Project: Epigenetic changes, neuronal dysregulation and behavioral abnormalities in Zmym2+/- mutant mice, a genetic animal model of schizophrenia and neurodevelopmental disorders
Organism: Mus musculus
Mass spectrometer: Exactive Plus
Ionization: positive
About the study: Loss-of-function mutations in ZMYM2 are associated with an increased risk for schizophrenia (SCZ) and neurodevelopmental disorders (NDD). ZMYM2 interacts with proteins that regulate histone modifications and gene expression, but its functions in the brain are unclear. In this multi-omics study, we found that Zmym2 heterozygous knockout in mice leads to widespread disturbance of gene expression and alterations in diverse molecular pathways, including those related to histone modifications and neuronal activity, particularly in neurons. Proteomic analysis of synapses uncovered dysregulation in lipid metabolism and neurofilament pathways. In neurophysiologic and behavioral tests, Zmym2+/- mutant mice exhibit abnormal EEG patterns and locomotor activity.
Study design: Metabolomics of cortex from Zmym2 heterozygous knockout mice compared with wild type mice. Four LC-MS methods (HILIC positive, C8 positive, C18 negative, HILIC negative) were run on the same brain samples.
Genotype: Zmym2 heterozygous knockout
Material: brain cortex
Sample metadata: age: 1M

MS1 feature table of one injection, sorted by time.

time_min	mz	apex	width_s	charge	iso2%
9.33	780.632	2.2e5	3	-	-
9.33	272.295	1.8e5	5	-	-
9.33	839.566	1.4e5	1	-	-
9.33	343.211	1.1e5	2	-	-
9.33	637.304	1.4e5	3	-	-
9.33	552.571	1.3e5	2	-	-
9.34	801.557	6.7e5	4	2	-
9.34	288.281	1.8e5	4	-	-
9.34	498.415	1.7e5	4	-	-
9.34	787.101	3.1e5	2	-	-
9.34	758.649	2.2e5	4	-	-
9.34	773.590	1.2e5	2	-	-
9.35	816.574	3.1e5	5	1	-
9.35	358.368	1.7e5	6	-	-
9.35	821.587	2.6e5	4	-	-
9.35	774.629	2.1e5	4	-	-
9.36	731.571	5.3e5	4	-	-
9.36	880.619	2.8e5	3	1	-
9.37	771.572	6.4e5	4	-	-
9.37	413.785	4.6e5	3	-	-
9.37	808.089	3.9e5	2	-	-
9.37	540.461	1.6e5	2	-	-
9.37	801.111	4.6e5	4	-	-
9.37	790.064	4.5e5	3	-	-
9.37	793.631	3.5e5	6	-	-
9.37	404.236	2.7e5	9	-	-
9.38	414.287	3.0e5	4	-	-
9.39	278.233	1.2e5	6	-	-
9.39	802.572	5.4e5	5	-	-
9.39	288.281	1.3e5	3	-	-
9.40	815.084	2.9e5	3	-	-
9.40	812.104	2.6e5	4	-	-
9.40	368.425	1.9e5	5	-	-
9.40	279.159	1.4e5	3	-	-
9.40	605.548	3.0e5	2	-	-
9.40	655.565	2.1e5	3	-	-
9.40	832.653	1.8e5	3	-	-
9.40	355.321	1.2e5	21	-	-
9.40	288.298	1.1e5	3	-	-
9.41	878.585	4.6e5	5	1	-
9.41	803.575	4.0e5	2	-	-
9.41	825.617	1.6e5	3	-	-
9.41	802.638	6.7e5	3	1	-
9.41	642.545	2.0e5	4	-	-
9.41	544.494	1.7e5	5	-	-
9.41	600.519	1.6e5	5	-	-
9.41	834.536	1.4e5	3	-	-
9.41	744.591	1.2e5	1	-	-
9.41	816.574	2.4e5	4	1	-
9.41	721.507	1.7e5	6	-	-
9.41	411.347	1.2e5	2	-	-
9.42	782.570	3.5e5	13	1	-
9.42	579.582	3.4e5	3	1	-
9.42	730.618	2.1e5	11	-	-
9.42	826.676	2.0e5	3	-	-
9.42	627.535	1.7e5	2	-	-
9.42	841.547	1.5e5	2	-	-
9.42	716.558	6.8e5	4	-	-
9.42	339.289	4.8e5	3	1	-
9.42	595.530	2.6e5	3	1	-
9.42	736.575	2.3e5	2	-	-
9.42	637.305	1.4e5	3	-	-
9.42	813.661	1.3e5	2	-	-
9.42	726.587	1.3e5	5	-	-
9.42	444.405	1.1e5	1	-	-
9.43	577.518	5.6e5	4	-	-
9.43	834.642	3.8e5	3	1	-
9.43	644.560	2.6e5	3	1	-
9.43	632.538	1.5e5	2	-	-
9.43	649.517	1.1e5	2	-	-
9.43	343.285	1.0e5	9	-	-
9.43	425.399	9.1e4	5	-	-
9.43	722.509	1.4e5	6	-	-
9.43	698.593	1.1e5	5	-	-
9.43	285.242	1.1e5	9	-	-
9.43	720.588	1.0e5	1	-	-
9.44	921.592	1.7e5	3	-	-
9.44	716.602	1.2e5	7	-	-
9.44	658.576	8.7e4	2	-	-
9.44	385.331	8.2e4	9	-	-
9.44	313.273	6.8e5	5	1	-
9.44	578.522	2.9e5	4	-	-
9.44	813.116	1.5e5	3	-	-
9.44	500.431	1.2e5	5	-	-
9.44	851.677	1.1e5	2	-	-
9.44	371.327	1.0e5	11	-	-
9.44	327.008	8.3e4	5	-	-
9.45	633.485	4.2e5	3	1	-
9.45	717.561	2.6e5	3	-	-
9.45	866.590	2.3e5	3	1	-
9.45	820.522	1.5e5	3	-	-
9.45	828.693	1.2e5	2	-	-
9.45	852.586	1.1e5	3	-	-
9.45	862.558	1.0e5	2	-	-
9.45	653.582	8.8e4	2	-	-
9.45	272.258	8.6e4	294	-	-
9.45	759.607	8.6e4	2	-	-
9.45	715.591	8.5e4	5	-	-
9.45	568.457	8.0e4	3	-	-
9.45	818.646	5.4e5	4	1	-
9.45	738.542	1.3e5	2	-	-
9.45	833.586	1.0e5	2	-	-
9.45	827.660	2.5e5	2	-	-
9.45	823.608	2.4e5	2	-	-
9.46	821.588	1.5e5	3	-	-
9.46	531.407	1.5e5	23	-	-
9.46	766.575	4.8e5	4	1	-
9.46	695.499	3.3e5	15	-	-
9.46	476.418	1.2e5	4	-	-
9.46	807.633	1.2e5	3	-	-
9.46	372.319	8.6e4	2	-	-
9.46	567.574	7.8e4	4	-	-
9.46	411.383	7.4e4	6	-	-
9.47	796.662	4.2e5	3	1	-
9.47	884.612	2.4e5	3	1	-
9.47	908.624	1.5e5	3	-	-
9.47	714.587	1.5e5	7	-	-
9.47	872.683	1.0e5	3	-	-
9.47	566.550	9.2e4	16	-	-
9.47	430.389	8.7e4	2	-	-
9.47	367.321	8.5e4	2	-	-
9.47	481.425	8.4e4	3	-	-
9.47	239.149	7.6e4	7	-	-
9.47	598.540	7.3e4	2	-	-
9.47	468.390	7.1e4	4	-	-
9.47	618.544	1.8e5	2	-	-
9.47	470.420	1.0e5	5	-	-
9.47	814.114	1.0e5	3	-	-
9.47	565.519	9.0e4	6	-	-
9.47	898.627	8.8e4	2	-	-
9.47	610.505	7.7e4	3	-	-
9.47	624.520	7.7e4	4	-	-
9.47	708.578	7.2e4	2	-	-
9.48	786.656	5.8e5	4	-	-
9.48	638.608	4.7e5	3	1	-
9.48	453.394	1.2e5	4	-	-
9.48	820.136	1.1e5	3	-	-
9.48	907.619	2.7e5	4	-	-
9.48	578.586	9.1e4	3	-	-
9.48	413.326	8.4e4	3	-	-
9.48	469.389	7.1e4	2	-	-
9.49	602.587	1.8e5	2	1	-
9.49	357.300	8.4e4	4	-	-
9.49	385.235	8.1e4	14	-	-
9.49	934.649	8.0e4	5	-	-
9.49	532.440	7.9e4	2	-	-
9.49	498.451	7.1e4	3	-	-
9.49	547.399	1.0e5	7	-	-
9.49	514.447	8.9e4	15	-	-
9.49	344.227	8.4e4	5	-	-
9.49	540.426	8.2e4	7	-	-
9.49	529.462	1.1e5	8	-	-
9.49	908.584	1.0e5	2	-	-
9.49	530.514	8.1e4	2	-	-
9.49	458.420	7.5e4	7	-	-
9.50	766.654	1.3e5	2	-	-
9.50	707.501	1.8e5	4	1	-
9.50	642.580	1.5e5	2	1	-
9.50	727.596	1.0e5	1	-	-
9.50	625.518	9.8e4	2	-	-
9.50	610.540	8.4e4	3	-	-
9.51	700.587	6.8e5	3	1	-
9.51	668.560	1.4e5	3	-	-
9.51	757.637	1.1e5	15	-	-
9.51	528.499	9.5e4	7	-	-
9.51	288.278	1.3e5	2	-	-
9.51	712.607	8.7e4	5	-	-
9.51	689.579	8.5e4	2	-	-
9.52	288.282	2.0e5	3	-	-
9.52	481.462	1.0e5	7	-	-
9.52	526.411	7.7e4	15	-	-
9.52	865.635	4.7e5	2	1	-
9.52	236.066	2.6e5	3	-	-
9.52	744.633	1.2e5	7	-	-
9.52	702.592	1.0e5	3	-	-
9.52	910.629	9.8e4	3	-	-
9.52	444.405	7.8e4	3	-	-
9.53	726.540	5.3e5	3	1	-
9.53	857.718	4.5e5	3	1	-
9.53	773.652	4.0e5	3	1	-
9.53	768.588	3.3e5	3	1	-
9.53	236.063	1.2e5	3	-	-
9.53	916.645	1.2e5	3	1	-
9.53	665.627	1.1e5	4	-	-
9.53	799.640	1.0e5	3	-	-
9.53	453.357	8.2e4	2	-	-
9.53	600.556	1.9e5	5	-	-
9.53	284.295	1.4e5	16	-	-
9.53	833.610	1.2e5	3	-	-
9.53	327.289	1.1e5	21	-	-
9.53	670.577	9.6e4	2	-	-
9.53	500.395	7.9e4	7	-	-
9.53	570.509	7.6e4	8	-	-
9.54	596.597	1.5e5	3	1	-
9.54	928.584	1.5e5	4	-	-
9.54	568.457	1.0e5	34	-	-
9.54	853.676	9.4e4	4	-	-
9.54	696.576	7.5e4	4	-	-
9.54	934.601	4.3e5	4	1	-
9.54	912.619	3.0e5	4	1	-
